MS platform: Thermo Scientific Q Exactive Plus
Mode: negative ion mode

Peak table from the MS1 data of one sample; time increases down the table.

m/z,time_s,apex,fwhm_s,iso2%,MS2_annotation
520.3279,684,1.4e6,3,5,
605.2979,684,2.0e6,3,7,
491.1195,685,2.3e7,3,5,
112.9856,685,1.6e6,48,-,
508.1096,685,1.4e6,3,6,C22H22NO13-
375.1847,686,2.2e6,4,4,
469.2265,686,8.7e6,2,3,
508.3280,687,2.4e6,2,7,C28H46NO7-
281.1396,687,1.9e6,3,1,
301.2022,687,1.6e6,5,3,
531.2998,690,3.9e6,2,4,C27H47O8S-
535.1457,690,1.6e6,3,6,
464.3016,693,4.8e6,3,5,
498.2894,693,3.4e6,3,3,
448.3069,693,1.8e6,3,5,C26H42NO5-
469.2265,694,8.6e6,3,2,
579.1718,695,1.6e6,3,7,
287.2229,695,1.4e6,3,2,
551.3048,696,2.4e6,3,-,
481.3170,696,9.9e5,3,-,
821.4201,697,1.5e6,4,15,
343.0458,698,1.7e7,3,2,
471.2423,698,4.5e6,3,4,
623.1977,698,1.3e6,3,-,
406.0415,698,1.3e6,3,-,
453.2854,699,9.8e7,3,5,
407.2797,699,8.4e7,3,4,
815.5905,699,2.8e7,3,15,
469.2261,699,9.3e6,4,-,
470.2754,699,3.0e6,3,-,
837.5977,699,1.9e6,3,15,
492.2964,699,1.7e6,3,5,
475.2674,699,1.7e6,4,4,
492.3327,700,1.6e6,3,-,C28H46NO6-
307.1188,700,1.0e6,4,-,C16H19O6-
267.0664,700,1.4e6,3,-,
667.2242,700,1.3e6,3,-,
423.2754,701,1.7e6,3,-,C24H39O6-
393.2647,702,1.6e6,3,-,C23H37O5-
711.2504,702,1.1e6,4,10,
269.0820,703,1.2e6,3,-,C16H13O4-
481.3167,706,2.2e6,2,5,
315.0510,706,1.7e6,3,-,
405.2641,707,1.2e8,3,4,C24H37O5-
451.2697,707,9.7e7,5,4,C25H39O7-
811.5590,707,3.6e7,3,16,
531.2994,707,4.1e6,3,5,
490.2806,707,2.5e6,3,3,
468.2597,707,2.4e6,3,-,
90.1730,707,2.1e6,3,-,
506.3481,707,1.8e6,3,-,
833.5420,707,1.7e6,4,15,
473.2517,707,1.6e6,5,4,C25H38NaO7-
441.2409,707,1.4e6,3,32,C24H38ClO5-
90.2845,707,1.1e6,3,-,
116.9284,707,9.9e5,7,-,
478.3172,708,1.2e6,3,-,
519.3441,708,1.2e6,2,11,
403.2488,709,1.8e6,3,-,C24H35O5-
146.9660,710,1.1e6,10,-,
449.2545,711,1.8e6,4,-,C25H37O7-
469.2264,711,1.1e6,3,-,
453.2872,712,1.1e6,5,-,
329.0667,716,1.1e6,3,-,
943.5276,718,1.8e6,3,19,
549.3433,718,1.2e6,5,6,
471.2418,718,1.9e8,4,3,
493.2240,718,1.8e6,4,-,
795.4765,719,1.6e6,3,12,
879.5803,719,1.6e6,3,17,
321.2071,719,1.3e6,4,-,C19H29O4-
453.2857,720,2.7e7,3,5,
112.9855,721,1.8e6,4,-,
187.8610,721,1.1e6,8,-,
506.3122,722,2.4e6,3,5,
520.3277,724,7.6e6,3,6,
407.2801,724,2.0e6,3,4,
286.2388,724,1.3e6,3,-,C16H32NO3-
483.3328,725,6.1e6,2,5,
427.1795,729,2.1e6,4,3,C21H31O7S-
515.3046,730,9.7e6,3,4,
329.2334,730,1.6e6,3,-,C18H33O5-
146.9660,730,1.3e6,12,-,
437.2905,731,2.2e7,3,4,C25H41O6-
391.2849,731,5.0e6,3,-,
465.3217,731,1.8e6,3,-,
328.1620,731,2.5e6,3,-,
799.5952,732,3.4e6,3,18,
311.1862,732,1.4e6,3,-,
657.3308,732,1.2e6,3,-,C33H53O11S-
497.2940,732,1.2e6,4,-,
813.5751,733,2.0e7,3,-,
405.2642,733,5.5e6,3,13,
451.2699,733,4.8e6,3,-,
116.9284,733,2.1e6,10,-,
97.4393,733,1.2e6,4,-,
90.3969,733,1.1e6,2,-,
815.5905,734,3.5e8,3,16,
453.2852,734,3.2e8,5,5,C25H41O7-
407.2796,734,2.2e8,5,4,
